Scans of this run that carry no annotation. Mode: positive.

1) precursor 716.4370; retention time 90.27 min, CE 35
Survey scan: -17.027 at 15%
strong (>30%): 699.3460
medium (5-30%): 595.2852 555.4448 698.6987
weak (<5%): 373.2960 417.0534

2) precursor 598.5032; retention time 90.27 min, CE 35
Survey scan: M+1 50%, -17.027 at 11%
strong (>30%): 437.4413 465.5049 581.3569 327.2275 299.1932
medium (5-30%): 381.4192 411.3347 201.1880 383.3288 552.4150 354.8550 544.4372
weak (<5%): 287.0733 527.3959

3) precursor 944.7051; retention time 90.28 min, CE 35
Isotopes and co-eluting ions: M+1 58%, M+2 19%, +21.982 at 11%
strong (>30%): 602.4775 883.6203 846.4595 926.8281 857.1852 366.2788 687.5092 446.4147 561.3216
medium (5-30%): 439.0293 816.3423 644.2296 660.7274

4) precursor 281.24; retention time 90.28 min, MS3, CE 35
strong (>30%): 263.2303
medium (5-30%): 210.8474 245.2350 138.6205
weak (<5%): 225.0528 125.1125 221.4198 183.0695

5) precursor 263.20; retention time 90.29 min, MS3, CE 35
strong (>30%): 245.1834
medium (5-30%): 189.3519 175.2245 134.9370 149.0223 107.0117 123.1176 151.1621
weak (<5%): 234.7523 163.3016 177.2703 97.0189 203.2480 161.1304

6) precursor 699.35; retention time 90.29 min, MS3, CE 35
strong (>30%): 595.3251
medium (5-30%): 225.1332 373.0508 352.9894 463.0165 611.2723 253.1711 275.1951 551.1662 655.1597 447.0264 418.9473 311.0750
weak (<5%): 327.4460

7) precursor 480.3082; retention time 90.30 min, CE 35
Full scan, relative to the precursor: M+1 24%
strong (>30%): 462.2339 339.4210
medium (5-30%): 419.1352

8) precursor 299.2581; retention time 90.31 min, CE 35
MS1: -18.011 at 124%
strong (>30%): 281.1493 263.2070
medium (5-30%): 245.1500 197.0585 225.1882
weak (<5%): 184.9621 170.9766 126.8695 139.0082

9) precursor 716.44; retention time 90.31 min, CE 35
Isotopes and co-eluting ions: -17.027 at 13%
strong (>30%): 699.4568
medium (5-30%): 595.3320 698.8351 555.4286 611.3246 353.3176
weak (<5%): 551.1767 593.2158 681.2564 356.1737 655.4008 525.7273

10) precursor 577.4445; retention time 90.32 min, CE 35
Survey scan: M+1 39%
strong (>30%): 461.3412 439.4670 405.3887 559.0207 349.3101
medium (5-30%): 377.2504 327.2214 433.2839 321.3441 383.4480 447.0279 465.1504 559.6337 269.2230

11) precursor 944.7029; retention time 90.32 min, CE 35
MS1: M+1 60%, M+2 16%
strong (>30%): 659.4828 588.3193 926.6302 783.0704 602.6437 791.4811
medium (5-30%): 844.5656 856.9767 337.1311 480.3941 633.4911 682.9423

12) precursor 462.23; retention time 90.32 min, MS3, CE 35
strong (>30%): 419.2242 265.3309
medium (5-30%): 308.4005 401.1176 339.4242 247.4792 279.4378 321.3297
weak (<5%): 147.2261

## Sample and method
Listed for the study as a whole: food metagenome, blank sample
Acquired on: LTQ-FT (Thermo Fisher Scientific)
This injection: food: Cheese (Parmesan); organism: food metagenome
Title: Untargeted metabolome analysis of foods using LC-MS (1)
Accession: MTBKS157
